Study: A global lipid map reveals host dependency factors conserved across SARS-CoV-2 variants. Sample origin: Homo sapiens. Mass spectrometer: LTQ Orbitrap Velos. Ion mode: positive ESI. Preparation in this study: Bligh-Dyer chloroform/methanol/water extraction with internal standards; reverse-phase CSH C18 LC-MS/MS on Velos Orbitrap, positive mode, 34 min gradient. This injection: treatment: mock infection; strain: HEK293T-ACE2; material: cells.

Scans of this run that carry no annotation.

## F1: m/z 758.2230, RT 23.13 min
mz_values: [149.0455,221.0853,225.0439,239.0960,281.0523,299.0630,341.0192,355.0714,359.0299,415.0385]
intensity_values: [52,32,31,28,40,100,26,43,78,51]

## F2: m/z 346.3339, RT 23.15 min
mz_values: [95.0517,97.1131,121.1176,135.0748,149.0806,254.2101,271.2255,272.2328,290.2610,328.3553]
intensity_values: [7,8,15,22,9,47,18,100,10,9]

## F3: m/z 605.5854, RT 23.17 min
mz_values: [265.2218,299.2381,300.3728,341.3150,345.3619,346.3206,569.6539,570.6023,587.9391,588.5757]
intensity_values: [7,87,4,6,6,92,8,100,10,92]

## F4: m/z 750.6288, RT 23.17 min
mz_values: [184.0743,185.0779,186.0788]
intensity_values: [100,26,10]

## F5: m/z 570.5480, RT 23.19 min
mz_values: [135.0435,149.1372,225.1439,254.2606,271.3175,272.2841,299.2431,328.3283,496.5308,552.6008]
intensity_values: [12,8,50,26,7,100,24,16,12,11]

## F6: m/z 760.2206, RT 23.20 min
mz_values: [149.0455,184.0741,281.0523,299.0630,300.0633,301.0606,355.0714,359.0298,361.0276,417.0362]
intensity_values: [49,55,40,100,40,54,49,50,47,54]

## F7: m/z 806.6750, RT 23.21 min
mz_values: [184.1276,364.2812,390.2743,392.2872,415.3478,421.4025,443.3770,665.6019,776.9973,788.6047]
intensity_values: [4,7,6,100,65,2,7,56,6,18]

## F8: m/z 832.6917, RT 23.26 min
mz_values: [281.0031,355.0563,492.3869,503.0323,647.6385,731.6005,773.7687,774.5912,814.7523,815.5258]
intensity_values: [30,100,37,25,70,31,29,28,37,37]

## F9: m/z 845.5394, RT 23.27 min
mz_values: [184.1437,525.5510,644.2778,659.8204,660.6519,785.7139,786.6810,787.5122,802.5363,828.7595]
intensity_values: [67,36,36,31,100,92,64,55,32,27]

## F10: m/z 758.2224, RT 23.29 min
mz_values: [149.0454,221.0853,225.0438,239.0959,281.0521,299.0629,341.0191,355.0712,359.0298,415.0382]
intensity_values: [56,31,32,32,42,100,27,46,83,54]

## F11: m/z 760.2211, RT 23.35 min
mz_values: [149.0455,184.0742,239.0959,281.0525,299.0631,301.0606,355.0717,359.0301,361.0282,417.0363]
intensity_values: [56,100,38,40,94,57,36,53,45,54]

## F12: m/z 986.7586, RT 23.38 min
mz_values: [282.3297,528.6598,533.4480,607.4347,625.6212,705.5451,880.4955,888.9259,968.6775,986.7497]
intensity_values: [28,9,5,31,6,100,6,42,13,9]

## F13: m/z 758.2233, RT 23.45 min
mz_values: [149.0455,221.0853,225.0439,239.0961,281.0523,299.0630,341.0192,355.0714,359.0300,415.0384]
intensity_values: [51,29,31,26,42,100,26,43,76,51]

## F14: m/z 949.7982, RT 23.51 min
mz_values: [373.3526,538.7291,570.6667,597.4326,630.6929,783.9619,855.8302,905.4984,931.8854,932.7213]
intensity_values: [22,23,28,26,24,43,100,23,41,44]

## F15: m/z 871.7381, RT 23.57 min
mz_values: [237.2026,449.3505,686.6085,688.8192,705.5422,764.0488,787.8693,795.6112,813.6261,854.7084]
intensity_values: [36,43,67,78,47,31,36,30,42,100]

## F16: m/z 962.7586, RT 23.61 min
mz_values: [269.2863,282.2100,386.3475,583.5944,599.8232,610.4323,681.5292,709.7463,944.7081,945.7579]
intensity_values: [14,83,10,65,26,11,100,13,12,32]

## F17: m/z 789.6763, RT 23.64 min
mz_values: [184.0517,185.0219,186.0319,770.6537,771.7433]
intensity_values: [100,26,9,5,20]

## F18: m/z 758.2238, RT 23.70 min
mz_values: [149.0455,221.0853,225.0439,239.0961,281.0522,299.0630,341.0191,355.0715,359.0299,415.0383]
intensity_values: [54,31,33,30,40,100,26,43,75,41]

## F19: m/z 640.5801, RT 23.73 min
mz_values: [283.2107,314.3329,339.2874,340.2823,341.2820,366.4037,605.4971,606.1937,622.6048,623.5952]
intensity_values: [6,4,42,70,44,4,100,6,14,63]

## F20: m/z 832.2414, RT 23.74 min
mz_values: [149.0455,221.0853,225.0439,239.0960,281.0523,285.0109,299.0630,355.0713,359.0298,415.0385]
intensity_values: [34,34,23,34,23,28,59,100,34,25]

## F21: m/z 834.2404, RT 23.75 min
mz_values: [149.0454,221.0851,225.0437,239.0959,299.0627,301.0602,355.0711,356.0718,357.0691,359.0295]
intensity_values: [52,43,28,43,67,28,100,50,70,30]

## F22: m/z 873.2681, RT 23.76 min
mz_values: [630.7173,687.7998,731.5853,732.6231,777.8942,813.6372,814.7151,829.6305,830.6833,865.0719]
intensity_values: [22,47,100,87,12,24,23,96,59,27]

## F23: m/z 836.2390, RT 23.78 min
mz_values: [149.0454,239.0958,299.0630,301.0603,355.0712,356.0720,357.0693,358.0689,652.6029,776.5956]
intensity_values: [29,22,26,32,32,30,60,22,100,41]

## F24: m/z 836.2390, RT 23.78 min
mz_values: [281.0328,283.0164,355.0679,356.0858,357.0618,358.0800,359.0543,431.1126,776.6524,777.6385]
intensity_values: [11,15,33,33,72,27,22,12,100,40]

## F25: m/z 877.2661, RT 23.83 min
mz_values: [184.0138,284.6957,555.4439,621.5378,638.6183,735.8331,736.7473,848.5110,858.7456,859.8450]
intensity_values: [27,9,8,8,8,83,100,10,25,11]

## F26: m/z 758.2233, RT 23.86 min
mz_values: [149.0453,221.0850,225.0437,239.0960,281.0519,299.0627,341.0192,355.0710,359.0295,415.0378]
intensity_values: [54,31,33,30,39,100,28,41,76,46]

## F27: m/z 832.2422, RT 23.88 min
mz_values: [149.0454,221.0851,225.0438,239.0958,281.0521,285.0107,299.0628,355.0712,359.0297,415.0382]
intensity_values: [30,31,22,31,22,22,54,100,31,24]

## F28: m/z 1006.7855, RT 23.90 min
mz_values: [282.2434,402.3012,403.2024,404.0155,430.3424,616.5340,627.3655,724.3033,725.5457,988.6191]
intensity_values: [100,28,16,8,8,11,22,29,52,12]

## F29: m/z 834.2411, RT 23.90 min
mz_values: [149.0455,221.0852,225.0438,239.0957,285.0106,299.0626,355.0711,356.0719,357.0688,359.0294]
intensity_values: [51,38,29,43,29,67,100,48,68,29]

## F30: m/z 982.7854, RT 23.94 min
mz_values: [282.0961,282.9992,308.3101,343.0435,355.0452,503.0943,538.8592,952.6947,964.5634,982.7950]
intensity_values: [8,9,29,10,17,15,8,13,16,100]

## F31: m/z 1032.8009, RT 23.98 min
mz_values: [308.2360,406.2835,428.2587,429.3325,626.5592,653.5517,724.5903,725.6256,934.8462,983.9253]
intensity_values: [100,47,49,20,20,13,47,51,28,19]

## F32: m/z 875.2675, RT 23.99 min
mz_values: [184.1388,689.5913,733.7017,759.5972,770.7928,774.7448,815.7057,816.6393,831.6820,857.9139]
intensity_values: [13,19,10,10,13,10,100,19,17,8]

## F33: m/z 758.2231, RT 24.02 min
mz_values: [149.0454,221.0851,225.0437,239.0957,281.0519,299.0629,341.0195,355.0711,359.0296,415.0384]
intensity_values: [53,31,30,29,44,100,28,39,72,47]

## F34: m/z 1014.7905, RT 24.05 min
mz_values: [282.2429,577.5711,635.5377,705.5531,732.5197,733.5704,851.7216,852.8120,916.9158,1014.7855]
intensity_values: [17,9,13,37,9,39,14,23,17,100]

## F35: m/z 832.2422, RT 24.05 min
mz_values: [149.0454,184.0741,221.0853,225.0438,239.0958,285.0108,299.0628,355.0713,359.0297,415.0382]
intensity_values: [27,77,28,21,27,22,54,100,34,24]

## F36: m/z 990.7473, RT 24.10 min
mz_values: [297.6956,387.3143,611.6592,652.5963,709.6648,790.5583,892.3755,893.8490,955.9402,960.6696]
intensity_values: [47,46,44,42,100,79,83,41,55,51]

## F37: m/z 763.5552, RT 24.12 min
mz_values: [184.0844,282.1681,283.0722,284.0560,432.1586,506.2688,508.2721,617.6215,639.6715,763.5587]
intensity_values: [100,80,54,56,48,50,64,50,59,83]

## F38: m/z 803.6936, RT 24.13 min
mz_values: [184.0267,185.0223,186.0050,784.7971,785.8198]
intensity_values: [100,22,5,7,15]

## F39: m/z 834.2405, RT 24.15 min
mz_values: [149.0455,184.0741,221.0849,225.0438,239.0956,299.0627,355.0715,356.0722,357.0697,359.0288]
intensity_values: [50,53,44,37,43,67,100,41,58,28]

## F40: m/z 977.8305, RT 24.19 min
mz_values: [282.2542,310.2783,512.6118,570.3774,625.5282,690.6042,881.8118,883.7056,901.0509,959.7820]
intensity_values: [31,32,13,27,27,13,35,23,13,100]

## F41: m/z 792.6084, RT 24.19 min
mz_values: [184.0341,262.2078,264.3131,600.6044,605.6620,607.4419,612.5952,614.7296,630.6724,651.6151]
intensity_values: [33,31,15,13,19,52,100,24,35,13]

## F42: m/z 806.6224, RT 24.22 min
mz_values: [102.1280,184.0744,185.0778,186.0782,252.2698,264.2475,264.2695,266.2854,278.2837,282.2780]
intensity_values: [23,19,7,11,11,3,100,6,13,12]

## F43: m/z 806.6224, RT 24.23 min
mz_values: [184.0588,252.2206,264.2030,278.2729,614.6999,626.5715,628.7066,644.5927,748.6110,763.6144]
intensity_values: [4,3,54,8,5,100,14,39,3,3]

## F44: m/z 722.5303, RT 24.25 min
mz_values: [282.3182,329.2388,364.3467,401.2524,555.4338,575.5104,595.4383,596.5275,704.5540,705.5978]
intensity_values: [100,19,18,11,11,12,20,82,23,56]

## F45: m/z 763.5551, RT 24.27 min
mz_values: [184.0778,281.9893,282.9913,431.1447,505.0931,506.0140,507.0258,508.1212,703.5687,745.6980]
intensity_values: [28,42,46,54,28,56,45,100,27,40]

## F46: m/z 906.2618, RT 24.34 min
mz_values: [149.0455,221.0853,225.0439,239.0960,285.0109,299.0629,341.0191,355.0714,359.0298,429.0904]
intensity_values: [39,44,41,46,29,57,30,100,92,30]

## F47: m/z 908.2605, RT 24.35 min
mz_values: [149.0454,221.0853,225.0438,239.0960,299.0629,355.0714,357.0693,359.0299,360.0301,361.0277]
intensity_values: [65,61,63,57,71,97,52,100,45,56]

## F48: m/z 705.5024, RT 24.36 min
mz_values: [453.2144,579.4087,580.0332]
intensity_values: [10,100,37]

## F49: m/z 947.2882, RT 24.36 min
mz_values: [221.1457,340.8098,416.4025,552.2231,626.5479,655.5155,662.3856,929.7678]
intensity_values: [26,85,100,29,26,80,15,42]

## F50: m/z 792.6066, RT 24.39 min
mz_values: [184.0708,493.5768,606.6605,607.5565,651.6526,668.8286,705.6653,734.5905,762.3815,774.7039]
intensity_values: [18,20,17,100,29,32,14,47,20,23]

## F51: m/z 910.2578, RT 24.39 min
mz_values: [149.0454,221.0851,225.0440,239.0958,299.0634,355.0712,356.0723,357.0691,359.0301,361.0277]
intensity_values: [69,56,54,60,55,60,51,100,52,87]

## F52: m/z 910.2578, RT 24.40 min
mz_values: [340.9983,343.0125,355.0999,356.1190,357.0993,429.1277,430.1476,431.1052,432.1451,433.1656]
intensity_values: [21,32,26,24,49,47,55,100,47,47]

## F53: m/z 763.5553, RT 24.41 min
mz_values: [282.0434,283.0979,284.0608,432.3030,506.0938,507.2014,578.6508,620.7112,622.6321,643.6029]
intensity_values: [37,58,49,53,39,36,64,30,100,32]

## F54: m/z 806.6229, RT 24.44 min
mz_values: [184.0208,185.0151,186.1569,262.2017,626.7119,644.6734,681.8111,682.6728,763.5132,789.6348]
intensity_values: [69,24,20,32,90,41,26,19,100,17]

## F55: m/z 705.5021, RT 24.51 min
mz_values: [453.2921,578.7272,579.4786,580.0990]
intensity_values: [20,7,100,63]

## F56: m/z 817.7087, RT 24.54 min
mz_values: [184.0038,184.9819,185.9933,798.6665,799.6668]
intensity_values: [100,18,3,20,13]

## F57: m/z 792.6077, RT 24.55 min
mz_values: [262.2485,409.4209,593.9348,607.5801,630.6371,651.6711,691.5269,705.4734,749.6455,783.5671]
intensity_values: [28,26,19,94,36,30,25,100,23,73]

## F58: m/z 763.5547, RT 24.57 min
mz_values: [183.9973,280.3512,283.0921,343.1375,431.1592,505.9061,523.0752,578.6100,620.4272,639.2242]
intensity_values: [70,36,43,35,29,100,21,60,28,22]

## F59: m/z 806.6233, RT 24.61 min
mz_values: [184.1076,598.6187,632.7880,633.7791,663.4263,665.1010,665.7201,681.7195,682.8000,763.8165]
intensity_values: [13,12,10,25,32,19,100,18,9,17]

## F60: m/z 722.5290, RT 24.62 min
mz_values: [455.3175,580.4421,581.4717,582.4470,594.7087,595.4291,596.3759,662.4472,704.6762,705.5566]
intensity_values: [13,17,29,54,35,73,100,21,14,48]

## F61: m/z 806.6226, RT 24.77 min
mz_values: [320.3361,587.4918,663.5344,665.6220,682.7525,701.3856,702.4189,719.4919,771.8725,788.6970]
intensity_values: [18,18,20,98,44,51,100,47,26,32]

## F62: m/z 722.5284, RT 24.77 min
mz_values: [364.1224,456.2778,580.5857,581.4108,582.3725,594.4706,595.4021,596.4068,704.5042,705.4042]
intensity_values: [9,9,9,47,57,25,84,100,8,23]

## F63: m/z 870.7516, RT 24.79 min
mz_values: [183.9664,632.6060,650.5532,793.4815,794.6578,811.2681,812.5762,813.7994]
intensity_values: [18,20,8,2,100,5,41,2]

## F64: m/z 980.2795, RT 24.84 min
mz_values: [149.0454,221.0852,225.0439,239.0959,281.0520,299.0628,341.0188,355.0711,359.0298,415.0384]
intensity_values: [61,56,54,51,37,97,32,80,100,39]

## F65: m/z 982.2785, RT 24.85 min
mz_values: [149.0455,221.0854,225.0438,239.0962,299.0626,355.0714,357.0694,359.0298,360.0288,361.0281]
intensity_values: [75,54,59,72,100,67,38,84,38,39]

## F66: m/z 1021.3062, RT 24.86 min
mz_values: [347.2070,430.4330,711.4465,725.5480,739.4826,854.6785,884.6151,923.0077,962.6024,1003.6075]
intensity_values: [22,43,100,39,61,22,19,27,21,18]

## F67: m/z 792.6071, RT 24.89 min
mz_values: [604.8944,605.5215,607.0235,607.7603,632.5988,651.7115,668.5849,719.3399,733.8633,775.6108]
intensity_values: [25,53,49,94,23,78,100,31,22,22]

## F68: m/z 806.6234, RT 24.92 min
mz_values: [215.1289,320.2194,365.2276,665.6335,680.5445,700.4536,701.4353,702.3740,788.7264,789.6082]
intensity_values: [12,9,7,16,13,20,47,100,26,11]

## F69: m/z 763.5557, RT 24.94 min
mz_values: [282.9219,284.0104,285.0995,358.9023,365.2537,431.1328,506.1524,578.5450,596.4827,745.9526]
intensity_values: [53,60,53,54,56,60,58,74,74,100]

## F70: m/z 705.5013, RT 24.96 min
mz_values: [327.0793,453.2206,579.3616,705.5027]
intensity_values: [17,58,100,90]

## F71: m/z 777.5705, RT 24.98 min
mz_values: [391.1646,393.0052,400.3931,591.4974,592.7533,612.5959,635.3349,654.0773,758.9350,759.7460]
intensity_values: [70,100,28,48,99,35,28,40,42,75]

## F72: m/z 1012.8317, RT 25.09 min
mz_values: [410.4558,430.2325,442.4053,606.0161,731.7626,833.7487,844.4792,845.3102,981.6247,994.8585]
intensity_values: [31,36,49,24,60,46,23,100,18,58]

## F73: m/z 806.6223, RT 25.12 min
mz_values: [173.1953,184.0558,185.1170,185.9860,621.7990,659.5760,682.7310,771.3540,788.7521,789.6110]
intensity_values: [11,100,18,20,12,9,9,11,20,20]

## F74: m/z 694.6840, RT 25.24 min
mz_values: [173.1089,309.3452,311.3392,339.3493,489.8266,528.6856,529.6073,636.6682,676.6472,677.6358]
intensity_values: [23,52,83,32,20,24,24,39,100,51]

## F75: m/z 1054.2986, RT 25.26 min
mz_values: [149.0454,221.0851,225.0438,239.0959,281.0518,285.0107,299.0627,355.0710,356.0721,359.0300]
intensity_values: [57,57,55,55,32,37,100,88,42,65]

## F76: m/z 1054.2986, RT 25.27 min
mz_values: [149.0453,221.0851,225.0437,239.0958,281.0520,285.0107,299.0627,355.0710,359.0297,415.0377]
intensity_values: [55,55,51,56,34,34,90,100,72,34]

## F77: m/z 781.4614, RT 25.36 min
mz_values: [307.3485,319.1993,339.8800,388.0472,389.3077,406.6659,407.3230,762.0840,763.6225,764.4711]
intensity_values: [3,3,22,4,45,15,100,4,17,20]

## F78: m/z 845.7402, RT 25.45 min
mz_values: [184.0485,185.0192,186.1207,247.1895,827.8329]
intensity_values: [100,31,8,3,46]

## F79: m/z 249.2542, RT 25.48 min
mz_values: [118.1231,132.1388]
intensity_values: [36,100]

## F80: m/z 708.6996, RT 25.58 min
mz_values: [199.1441,312.8768,494.5884,581.4870,582.2852,596.3160,635.4032,650.5591,690.5370,691.5955]
intensity_values: [16,22,18,42,100,30,16,50,34,35]

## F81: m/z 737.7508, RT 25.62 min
mz_values: [201.2192,378.2762,475.4265,504.3622,568.4422,570.5295,611.5219,632.3810,702.5358,719.5432]
intensity_values: [21,18,22,18,19,23,19,24,100,37]

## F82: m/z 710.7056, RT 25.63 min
mz_values: [235.2237,411.4464,437.5011,442.3069,549.6500,577.5420,598.4089,678.6905,692.0894,692.9720]
intensity_values: [29,100,43,34,56,68,29,35,36,51]

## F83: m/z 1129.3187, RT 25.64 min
mz_values: [149.0455,167.0561,221.0851,225.0439,239.0961,285.0111,299.0628,355.0711,356.0726,359.0298]
intensity_values: [71,37,65,74,77,45,85,100,37,87]

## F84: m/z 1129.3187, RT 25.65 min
mz_values: [149.0453,221.0851,225.0437,239.0955,285.0108,299.0627,355.0708,356.0714,359.0296,360.0303]
intensity_values: [74,72,77,70,48,100,93,46,90,43]

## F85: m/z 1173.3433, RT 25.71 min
mz_values: [289.2926,548.8201,553.3964,563.4116,566.9135,754.4133,889.9565,922.7108,990.6013,1156.1113]
intensity_values: [33,52,82,58,22,30,23,62,46,100]

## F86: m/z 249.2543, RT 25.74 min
mz_values: [118.1229,132.1386]
intensity_values: [38,100]

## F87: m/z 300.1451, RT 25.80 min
mz_values: [128.1731,135.1437,226.1196,254.2381,258.2313,268.3348,272.2675,281.0286,282.2979,283.2577]
intensity_values: [11,13,13,17,43,9,16,12,100,93]

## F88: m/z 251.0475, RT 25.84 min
mz_values: [109.1320,119.1320,123.1349,134.1676,137.0676,175.1259,205.2226,215.2125,233.1675,234.1700]
intensity_values: [18,19,15,20,22,17,15,51,100,32]

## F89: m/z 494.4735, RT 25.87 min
mz_values: [439.2023,494.4729]
intensity_values: [2,100]

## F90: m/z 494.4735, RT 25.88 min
mz_values: [439.2193,448.4965,459.4942,476.5515]
intensity_values: [100,6,6,10]

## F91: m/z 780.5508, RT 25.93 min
mz_values: [199.1398,201.2088,271.2125,317.1823,515.5834,575.3803,633.5317,745.7772,762.8154,763.6645]
intensity_values: [28,31,28,38,33,24,55,33,69,100]

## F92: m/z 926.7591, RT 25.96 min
mz_values: [218.9006,267.2608,357.1678,522.4240,644.6405,662.5566,673.6227,907.8512,909.0525,909.9239]
intensity_values: [47,25,28,100,49,35,26,36,77,37]

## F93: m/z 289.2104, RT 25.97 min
mz_values: [114.8750,134.0300,135.0203,143.9084,145.1010,161.1551,188.1492,228.2686,271.8700]
intensity_values: [93,71,88,80,100,85,74,89,83]

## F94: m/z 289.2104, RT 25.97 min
mz_values: [125.1428,135.1625,145.0874,150.0348,171.2029,183.1537,227.2041,246.1001,247.2357,271.2882]
intensity_values: [28,30,20,14,25,31,20,16,78,100]

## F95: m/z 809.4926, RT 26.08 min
mz_values: [235.2367,339.9726,417.4666,435.3594,642.7795,711.7324,791.1619,791.9526,792.6231]
intensity_values: [3,18,53,100,2,4,6,8,5]

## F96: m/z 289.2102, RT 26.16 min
mz_values: [123.1653,145.1111,151.1915,183.1058,190.0818,193.0893,229.2154,233.0565,235.1827,271.1490]
intensity_values: [11,16,10,9,13,15,14,25,18,100]

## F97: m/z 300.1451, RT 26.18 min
mz_values: [214.1986,254.1162,258.1358,263.9411,265.2685,271.3104,272.2965,281.2993,282.3523,283.2690]
intensity_values: [11,27,7,13,16,7,14,9,56,100]

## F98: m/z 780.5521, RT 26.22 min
mz_values: [187.1130,201.0748,219.1055,233.1508,301.0442,385.2781,657.4999,745.6209,762.9638,763.6782]
intensity_values: [26,28,37,29,32,23,28,48,58,100]

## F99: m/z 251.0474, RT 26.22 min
mz_values: [117.1067,119.1250,132.0711,133.1633,159.0878,163.1695,193.1488,223.2589,233.2497,234.2496]
intensity_values: [15,18,65,58,8,9,13,19,100,9]

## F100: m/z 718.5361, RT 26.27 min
mz_values: [173.1270,184.0699,184.9841,187.0827,233.1048,385.3264,571.5303,577.3885,700.8792,701.6398]
intensity_values: [14,13,15,16,25,18,13,13,24,100]

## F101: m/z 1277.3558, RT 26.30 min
mz_values: [280.9478,340.9579,355.0050,356.0233,356.9849,428.9927,429.9951,431.0472,503.0695,504.1096]
intensity_values: [40,36,100,34,24,77,36,29,41,32]

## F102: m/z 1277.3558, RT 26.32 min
mz_values: [281.0021,281.9329,340.9344,341.9067,354.9626,355.9735,428.9725,429.9448,502.9760,504.0259]
intensity_values: [43,14,45,14,100,40,70,45,50,41]

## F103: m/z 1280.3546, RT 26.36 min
mz_values: [281.0236,324.8729,341.0053,355.1235,356.1207,429.2418,430.0954,431.1783,504.1212,505.1052]
intensity_values: [56,37,32,100,72,40,54,57,60,46]

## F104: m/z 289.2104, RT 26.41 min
mz_values: [106.0535,121.1397,133.0891,171.0758,185.0445,211.2645,219.1837,230.1880,242.7451,271.2415]
intensity_values: [12,14,10,12,10,12,31,13,16,100]

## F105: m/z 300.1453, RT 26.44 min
mz_values: [123.0817,200.1350,215.2100,240.1502,254.0868,255.1794,258.1614,264.2941,282.3510,283.1786]
intensity_values: [19,20,14,27,42,17,44,40,43,100]

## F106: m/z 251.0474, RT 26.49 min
mz_values: [119.1005,134.1653,149.0702,175.1361,193.9070,195.0259,209.2357,215.2219,233.2283,234.1887]
intensity_values: [14,48,9,12,5,5,20,16,100,12]

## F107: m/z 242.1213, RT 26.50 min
mz_values: [82.9989,103.1060,154.1859,155.1234,165.0236,200.1266,208.0969,224.2099,225.1853,227.1845]
intensity_values: [28,9,13,6,16,75,10,100,33,28]

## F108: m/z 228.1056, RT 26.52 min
mz_values: [140.1671,168.1358,170.0956,175.1973,182.0386,187.0419,193.1960,195.1535,210.2398,211.1340]
intensity_values: [6,11,6,26,12,100,30,11,58,66]

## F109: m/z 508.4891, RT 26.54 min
mz_values: [92.0150,173.9001,340.8989,347.2788,348.8287,463.5240,481.9066,508.4887]
intensity_values: [1,1,1,1,1,1,1,100]

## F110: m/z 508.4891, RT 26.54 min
mz_values: [239.1775,256.2410,313.2350,396.3715,453.1820,479.6666,490.3640,491.2893]
intensity_values: [53,32,28,41,30,55,100,73]

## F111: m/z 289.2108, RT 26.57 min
mz_values: [131.1027,161.1367,173.1873,227.1348,229.1216,243.1889,253.3090,271.2634,272.2093,273.2776]
intensity_values: [10,13,11,21,20,21,19,100,14,12]

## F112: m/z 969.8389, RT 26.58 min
mz_values: [387.3768,595.7410,596.6740,597.4446,623.4474,624.5623,685.6567,692.8223,713.7145,952.8389]
intensity_values: [11,15,29,15,44,62,100,12,17,59]

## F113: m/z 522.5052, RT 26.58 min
mz_values: [150.1258,215.2455,298.0446,303.8367,411.9425,433.3604,452.1798,474.0316,491.1201,522.5051]
intensity_values: [1,1,1,1,1,1,1,1,1,100]

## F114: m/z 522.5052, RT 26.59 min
mz_values: [211.2013,239.2729,286.3210,337.3314,414.8682,437.3167,464.4247,480.4346,504.4413,505.5260]
intensity_values: [31,17,23,16,24,19,17,19,100,71]

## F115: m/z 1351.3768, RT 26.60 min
mz_values: [341.0345,355.0061,356.1322,357.1275,429.0572,430.0877,431.0898,503.2252,504.2151,505.0835]
intensity_values: [61,100,35,19,75,29,30,28,19,17]

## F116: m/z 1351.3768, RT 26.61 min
mz_values: [281.0121,324.9424,340.9484,355.0791,356.0280,369.1400,428.9696,430.0327,503.1046,504.1049]
intensity_values: [24,25,51,90,30,11,100,45,51,23]

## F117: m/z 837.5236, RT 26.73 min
mz_values: [235.1622,339.9241,386.4023,445.5182,462.0627,463.4138,704.7266,778.7202,818.4705,820.5151]
intensity_values: [3,11,3,48,5,100,3,10,3,13]

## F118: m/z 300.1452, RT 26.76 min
mz_values: [123.0123,127.9844,139.0804,169.1191,170.0451,225.2767,240.2680,264.1581,282.2253,283.2024]
intensity_values: [5,10,7,6,5,21,17,12,72,100]
